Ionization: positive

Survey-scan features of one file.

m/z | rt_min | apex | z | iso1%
536.513 | 15.13 | 1.1e2 | - | -
538.529 | 15.13 | 9.5e1 | - | -
634.621 | 15.13 | 6.9e1 | - | -
165.995 | 15.13 | 6.3e1 | - | -
624.631 | 15.13 | 5.5e1 | - | -
532.489 | 15.13 | 5.3e1 | - | -
579.563 | 15.13 | 4.3e1 | - | -
541.537 | 15.13 | 3.1e1 | - | -
101.964 | 15.13 | 1.6e1 | - | -
510.495 | 15.14 | 9.8e1 | - | -
144.981 | 15.14 | 6.8e1 | - | -
590.561 | 15.15 | 7.1e1 | - | -
498.511 | 15.15 | 5.1e1 | - | -
603.551 | 15.15 | 4.1e1 | - | -
103.957 | 15.15 | 2.4e1 | - | -
100.961 | 15.15 | 2.2e1 | - | -
438.394 | 15.15 | 1.6e1 | - | -
560.523 | 15.15 | 8.0e1 | - | -
604.572 | 15.15 | 7.0e1 | - | -
101.070 | 15.15 | 6.2e1 | - | -
608.609 | 15.16 | 7.2e1 | - | -
145.959 | 15.16 | 6.9e1 | - | -
138.979 | 15.16 | 5.0e1 | - | -
518.474 | 15.16 | 4.6e1 | - | -
621.625 | 15.16 | 4.0e1 | - | -
505.252 | 15.16 | 3.6e1 | - | -
499.501 | 15.16 | 1.8e1 | - | -
524.520 | 15.17 | 1.1e2 | - | -
100.012 | 15.17 | 7.7e1 | - | -
532.481 | 15.17 | 5.7e1 | - | -
537.512 | 15.17 | 5.2e1 | - | -
101.008 | 15.17 | 4.1e1 | - | -
496.486 | 15.18 | 8.4e1 | 1 | 46
607.592 | 15.18 | 3.8e1 | - | -
548.516 | 15.19 | 1.0e2 | - | -
115.966 | 15.19 | 7.2e1 | - | -
638.630 | 15.19 | 4.8e1 | - | -
672.642 | 15.19 | 3.8e1 | - | -
690.661 | 15.19 | 3.7e1 | - | -
702.698 | 15.19 | 3.3e1 | - | -
678.701 | 15.19 | 3.2e1 | - | -
125.972 | 15.19 | 2.2e1 | - | -
576.545 | 15.20 | 9.1e1 | - | -
674.647 | 15.20 | 4.4e1 | - | -
450.405 | 15.20 | 1.7e1 | - | -
633.605 | 15.20 | 3.4e1 | - | -
516.459 | 15.20 | 2.2e1 | - | -
467.389 | 15.20 | 1.4e1 | - | -
620.596 | 15.21 | 8.6e1 | - | -
588.542 | 15.21 | 8.3e1 | - | -
466.409 | 15.21 | 3.7e1 | - | -
114.015 | 15.21 | 3.6e1 | - | -
686.629 | 15.21 | 2.8e1 | - | -
156.995 | 15.21 | 2.3e1 | - | -
574.537 | 15.22 | 7.0e1 | - | -
497.467 | 15.22 | 3.5e1 | - | -
498.496 | 15.23 | 5.7e1 | - | -
714.672 | 15.23 | 2.5e1 | - | -
100.952 | 15.23 | 2.3e1 | - | -
586.539 | 15.24 | 5.8e1 | - | -
563.527 | 15.24 | 4.8e1 | - | -
185.992 | 15.24 | 1.7e1 | - | -
622.621 | 15.25 | 7.0e1 | - | -
555.570 | 15.25 | 3.4e1 | - | -
627.581 | 15.25 | 2.4e1 | - | -
102.511 | 15.25 | 1.6e1 | - | -
520.493 | 15.26 | 7.9e1 | - | -
144.986 | 15.26 | 7.1e1 | - | -
632.617 | 15.26 | 6.6e1 | - | -
539.533 | 15.26 | 6.2e1 | - | -
345.243 | 15.26 | 6.2e1 | - | -
506.473 | 15.26 | 5.6e1 | - | -
630.588 | 15.26 | 5.4e1 | - | -
674.664 | 15.26 | 5.1e1 | - | -
302.893 | 15.26 | 2.5e1 | - | -
510.498 | 15.26 | 1.0e2 | - | -
645.608 | 15.26 | 2.5e1 | - | -
698.649 | 15.26 | 2.3e1 | - | -
728.689 | 15.26 | 2.0e1 | - | -
436.378 | 15.26 | 1.4e1 | - | -
608.606 | 15.27 | 9.3e1 | - | -
572.517 | 15.27 | 4.6e1 | - | -
525.518 | 15.27 | 4.6e1 | - | -
101.013 | 15.27 | 3.5e1 | - | -
675.651 | 15.27 | 3.1e1 | - | -
576.546 | 15.28 | 1.0e2 | - | -
186.984 | 15.28 | 9.1e1 | - | -
664.673 | 15.28 | 5.5e1 | - | -
558.496 | 15.28 | 4.9e1 | - | -
549.517 | 15.28 | 4.4e1 | - | -
575.519 | 15.28 | 4.2e1 | - | -
500.512 | 15.28 | 3.3e1 | - | -
568.586 | 15.29 | 7.7e1 | - | -
532.485 | 15.29 | 6.1e1 | 1 | 37
663.647 | 15.29 | 3.6e1 | - | -
541.547 | 15.29 | 3.4e1 | - | -
245.879 | 15.29 | 2.9e1 | - | -
584.599 | 15.29 | 2.8e1 | - | -
712.664 | 15.29 | 2.3e1 | - | -
371.100 | 15.30 | 5.6e1 | - | -
581.576 | 15.30 | 4.8e1 | - | -
138.982 | 15.30 | 4.3e1 | - | -
509.476 | 15.30 | 3.6e1 | - | -
602.569 | 15.31 | 7.3e1 | - | -
615.256 | 15.31 | 3.2e1 | - | -
137.970 | 15.31 | 3.2e1 | - | -
102.508 | 15.31 | 1.9e1 | - | -
638.637 | 15.31 | 6.1e1 | - | -
506.462 | 15.31 | 5.2e1 | - | -
101.010 | 15.31 | 4.8e1 | - | -
649.650 | 15.31 | 4.1e1 | - | -
597.608 | 15.31 | 3.7e1 | - | -
526.521 | 15.32 | 8.1e1 | - | -
560.510 | 15.32 | 7.5e1 | - | -
520.479 | 15.32 | 7.3e1 | - | -
630.599 | 15.32 | 5.8e1 | - | -
595.291 | 15.32 | 5.4e1 | - | -
619.575 | 15.32 | 4.2e1 | - | -
295.887 | 15.32 | 1.3e1 | - | -
606.605 | 15.33 | 9.1e1 | - | -
572.510 | 15.33 | 4.8e1 | - | -
114.012 | 15.33 | 3.0e1 | - | -
454.453 | 15.33 | 3.0e1 | - | -
616.580 | 15.34 | 6.1e1 | - | -
605.575 | 15.34 | 5.5e1 | - | -
101.508 | 15.34 | 4.7e1 | - | -
519.456 | 15.34 | 2.2e1 | - | -
345.238 | 15.35 | 6.7e1 | - | -
589.567 | 15.35 | 4.1e1 | - | -
504.459 | 15.35 | 3.5e1 | - | -
146.981 | 15.35 | 2.6e1 | - | -
618.593 | 15.36 | 8.7e1 | - | -
622.607 | 15.36 | 6.3e1 | - | -
612.599 | 15.36 | 4.3e1 | - | -
534.499 | 15.36 | 9.5e1 | - | -
608.605 | 15.36 | 9.1e1 | - | -
525.516 | 15.36 | 5.3e1 | - | -
559.533 | 15.36 | 3.0e1 | - | -
483.478 | 15.36 | 2.7e1 | - | -
563.525 | 15.37 | 6.0e1 | - | -
427.308 | 15.37 | 5.8e1 | - | -
484.475 | 15.37 | 4.9e1 | - | -
594.595 | 15.38 | 1.0e2 | - | -
576.538 | 15.38 | 1.0e2 | - | -
535.494 | 15.38 | 5.2e1 | - | -
688.678 | 15.38 | 5.0e1 | - | -
644.602 | 15.38 | 4.9e1 | - | -
617.570 | 15.38 | 3.8e1 | - | -
521.495 | 15.38 | 3.4e1 | - | -
699.639 | 15.38 | 2.1e1 | - | -
554.550 | 15.39 | 1.1e2 | - | -
526.530 | 15.39 | 1.0e2 | - | -
596.602 | 15.39 | 8.6e1 | - | -
144.984 | 15.39 | 7.9e1 | - | -
546.503 | 15.39 | 7.3e1 | - | -
506.469 | 15.39 | 6.6e1 | - | -
509.483 | 15.39 | 3.9e1 | - | -
471.459 | 15.39 | 1.5e1 | - | -
624.633 | 15.40 | 6.8e1 | - | -
494.462 | 15.40 | 6.2e1 | - | -
649.632 | 15.40 | 3.7e1 | - | -
490.443 | 15.40 | 2.6e1 | - | -
715.187 | 15.40 | 1.6e1 | - | -
537.518 | 15.41 | 6.7e1 | - | -
539.526 | 15.41 | 5.3e1 | - | -
325.273 | 15.41 | 4.2e1 | - | -
583.600 | 15.41 | 2.9e1 | - | -
558.521 | 15.42 | 4.9e1 | - | -
103.959 | 15.42 | 2.2e1 | - | -
724.692 | 15.42 | 2.2e1 | - | -
590.557 | 15.42 | 1.0e2 | - | -
140.994 | 15.42 | 1.0e2 | - | -
186.983 | 15.42 | 7.8e1 | - | -
496.485 | 15.42 | 7.6e1 | - | -
614.567 | 15.42 | 7.1e1 | - | -
512.507 | 15.42 | 7.0e1 | - | -
384.297 | 15.42 | 1.3e1 | - | -
512.517 | 15.43 | 8.3e1 | - | -
660.637 | 15.43 | 6.4e1 | - | -
553.561 | 15.43 | 5.7e1 | - | -
117.961 | 15.43 | 2.3e1 | - | -
156.988 | 15.43 | 2.1e1 | - | -
602.567 | 15.44 | 8.6e1 | - | -
593.585 | 15.44 | 6.2e1 | - | -
138.981 | 15.44 | 3.7e1 | - | -
625.630 | 15.44 | 3.5e1 | - | -
549.520 | 15.45 | 5.6e1 | - | -
540.548 | 15.46 | 1.1e2 | - | -
647.623 | 15.46 | 5.0e1 | - | -
146.984 | 15.46 | 4.5e1 | - | -
136.019 | 15.46 | 2.0e1 | - | -
103.955 | 15.47 | 1.9e1 | - | -
225.005 | 15.47 | 1.5e1 | - | -
648.634 | 15.47 | 8.9e1 | - | -
567.565 | 15.47 | 6.7e1 | - | -
555.568 | 15.47 | 5.2e1 | - | -
651.642 | 15.47 | 4.4e1 | - | -
101.009 | 15.47 | 3.7e1 | - | -
302.900 | 15.47 | 1.8e1 | - | -
611.624 | 15.48 | 4.9e1 | - | -
